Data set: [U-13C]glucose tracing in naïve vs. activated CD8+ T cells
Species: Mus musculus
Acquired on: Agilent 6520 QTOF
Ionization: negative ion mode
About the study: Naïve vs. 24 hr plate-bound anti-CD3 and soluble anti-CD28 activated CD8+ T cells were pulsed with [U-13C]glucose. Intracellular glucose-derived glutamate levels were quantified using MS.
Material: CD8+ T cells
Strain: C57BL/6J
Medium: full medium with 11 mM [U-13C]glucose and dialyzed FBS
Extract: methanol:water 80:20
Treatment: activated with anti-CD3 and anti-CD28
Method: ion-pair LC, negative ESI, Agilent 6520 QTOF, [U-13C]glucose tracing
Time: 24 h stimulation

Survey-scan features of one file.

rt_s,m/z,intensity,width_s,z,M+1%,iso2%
425,167.997,1.8e3,2,-,-,-
425,343.996,1.3e3,3,-,-,-
425,250.065,2.0e3,2,-,-,-
425,249.062,1.8e3,3,-,-,-
425,229.044,1.3e3,2,-,-,-
425,362.106,1.3e3,7,-,-,-
425,295.047,1.3e3,1,-,-,-
425,1017.333,1.2e3,4,1,51,33
427,634.281,1.5e3,3,-,-,-
427,877.204,1.7e3,2,1,34,33
427,546.177,1.9e3,2,-,-,-
428,168.042,2.7e3,4,-,-,-
428,216.914,2.4e3,1,-,-,-
428,477.001,1.8e3,2,-,-,-
428,181.028,1.8e3,2,-,-,-
428,226.980,1.2e3,4,-,-,-
428,194.940,2.8e3,2,-,-,-
428,187.995,1.4e3,7,-,-,-
428,545.170,2.0e3,2,-,-,-
428,300.096,1.3e3,3,-,-,-
428,579.207,3.8e3,2,1,21,-
428,95.025,1.2e3,2,-,-,-
428,405.037,1.2e3,2,-,-,-
429,247.056,3.8e3,2,-,-,-
429,189.005,1.5e3,2,-,-,-
429,136.043,1.3e3,9,-,-,-
429,199.033,3.5e3,4,-,-,-
430,905.362,2.0e3,2,1,32,-
430,431.119,1.7e3,3,-,-,-
430,806.276,1.6e3,2,1,37,51
430,359.078,1.2e3,2,-,-,-
431,822.326,4.3e3,2,1,26,-
431,559.203,3.6e3,2,-,-,-
431,874.293,2.9e3,2,1,25,17
431,605.187,2.1e3,3,-,-,-
431,812.296,1.5e3,3,1,35,38
431,602.182,3.8e3,3,1,26,16
431,562.212,3.6e3,2,-,-,-
431,868.275,3.4e3,2,1,26,20
431,809.288,2.7e3,2,1,30,40
